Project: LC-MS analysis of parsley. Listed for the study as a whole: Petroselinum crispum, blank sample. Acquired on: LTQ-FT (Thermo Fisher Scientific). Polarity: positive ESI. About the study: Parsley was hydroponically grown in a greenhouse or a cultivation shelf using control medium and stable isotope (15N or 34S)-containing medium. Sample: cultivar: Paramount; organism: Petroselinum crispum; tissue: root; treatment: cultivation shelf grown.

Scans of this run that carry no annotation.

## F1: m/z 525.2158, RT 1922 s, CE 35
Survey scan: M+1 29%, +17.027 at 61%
peak_mz = np.array([507.1720,345.1741,349.2357,363.3114,327.1945,489.3784,460.5358,516.1994,510.2972,423.0897,231.0623,444.5379,480.9282,337.1968,215.2254,421.2128,471.7716,381.3607,277.1569,378.3241,503.7202,407.4253,379.3302,463.3206,490.0165,478.8481,396.1252,198.8233,466.0358,156.8979,346.1115,288.2585,452.4987,450.3010,426.4177,213.1945])
intensity = np.array([999,403,206,174,132,100,91,81,76,61,55,48,47,46,44,42,41,41,39,37,37,34,33,29,28,27,25,24,24,23,23,22,22,22,21,21])

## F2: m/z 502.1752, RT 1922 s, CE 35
peak_mz = np.array([308.1357,424.7802,406.9560,484.1169,179.0442,290.9919,389.0703,231.1140,372.9968,409.2133,302.9858,161.9571,249.1556,426.2991,427.2452,485.3047,391.2931,388.3127,339.2323,261.0145,273.1779,340.2384,466.9702,458.4948,290.1723,456.2264,369.1096,233.0690,480.2981,370.0813,314.1128,244.9809,457.3301,305.1590,284.9812,471.6561])
intensity = np.array([999,611,494,296,289,263,192,181,106,88,85,77,73,72,56,54,53,50,49,47,47,46,45,45,42,40,35,35,33,30,29,29,27,26,24,24])

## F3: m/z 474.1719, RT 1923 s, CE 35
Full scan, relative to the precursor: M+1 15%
peak_mz = np.array([327.1665,345.1600,456.2560,429.2766])
intensity = np.array([999,257,163,47])

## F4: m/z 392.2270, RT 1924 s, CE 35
peak_mz = np.array([212.0468,229.9877,374.2393,166.0120,149.0412,356.1812,141.0561,167.0291,234.0698,184.1191,236.1737,254.1608,326.2750,245.1562])
intensity = np.array([999,771,174,138,122,70,62,59,56,54,44,39,39,37])

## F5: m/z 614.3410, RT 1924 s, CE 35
peak_mz = np.array([596.1575,452.2440,426.1760,424.2321,451.2001,603.1166,485.2236,363.2743,458.5475,482.4662,595.3605,578.1920,604.4406,534.4778,532.7971,272.8293,552.1844,268.1946,398.1362,438.0507,493.4135,343.4161,528.3874,212.0406,449.9379,521.3010,507.2889,350.8605,605.4537,568.1030,263.2139,440.3268,437.0846,346.2588,502.7613,600.2490])
intensity = np.array([999,983,482,475,416,370,340,302,297,261,249,217,199,191,187,186,173,164,164,151,135,133,133,112,107,106,98,94,94,93,89,82,80,76,76,73])

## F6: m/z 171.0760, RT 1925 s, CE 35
peak_mz = np.array([130.0035,89.0473,152.9837,143.0750,129.0221,109.0428,124.9935,110.9621,126.0134,154.0971,112.9783,135.1257,139.0172,140.9856,126.9413])
intensity = np.array([999,733,361,127,74,60,55,54,40,40,38,35,26,22,20])

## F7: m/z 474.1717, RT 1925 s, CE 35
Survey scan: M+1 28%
peak_mz = np.array([327.1813,345.2155,456.1727])
intensity = np.array([999,268,201])

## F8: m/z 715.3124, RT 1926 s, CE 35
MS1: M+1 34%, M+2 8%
peak_mz = np.array([369.2862,586.3766,649.3825,697.2287,465.1962,525.1387,284.2906,491.1354,662.5743,585.3233,403.3151,512.7159,399.2344,415.2067,698.7736,639.2725,427.1733,705.6324,559.2219,671.4449,555.2873,669.4164,530.6548,569.1785,643.3360,576.0714,625.4605,529.8275,615.4184,651.5237,623.1923,395.0479])
intensity = np.array([999,243,218,182,124,91,85,83,80,79,75,70,63,61,59,58,53,51,50,45,42,38,38,35,35,30,29,28,27,24,23,22])

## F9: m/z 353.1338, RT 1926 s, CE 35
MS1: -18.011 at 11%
peak_mz = np.array([335.1707,336.2281,182.0326])
intensity = np.array([999,138,32])

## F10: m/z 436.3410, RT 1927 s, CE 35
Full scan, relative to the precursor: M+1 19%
peak_mz = np.array([391.0152,418.2517,419.2523,400.2784,427.4708,392.2361,290.2255,274.1746,420.9998,349.8000,286.0584,149.0274])
intensity = np.array([999,97,60,49,46,42,38,31,28,24,23,22])

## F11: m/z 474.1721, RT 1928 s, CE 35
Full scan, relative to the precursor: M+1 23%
peak_mz = np.array([327.1693,345.2427,456.2350,429.2297,455.4604,430.2742])
intensity = np.array([999,266,162,26,22,21])

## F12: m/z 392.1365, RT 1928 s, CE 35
peak_mz = np.array([212.0261,230.0864,148.9270,234.1759,374.1754,167.0641,166.0439,347.1707,356.0923,278.9335,141.0760,184.0967,348.3157,260.2917,236.1176,326.3333,375.1932,373.2454,254.2197,139.1390,338.1617,216.0366,177.1429,151.0882,271.1762,121.0942,303.0994,125.0845])
intensity = np.array([999,912,474,306,247,184,162,124,112,110,72,60,52,47,45,42,38,37,32,32,27,27,26,24,24,23,23,21])
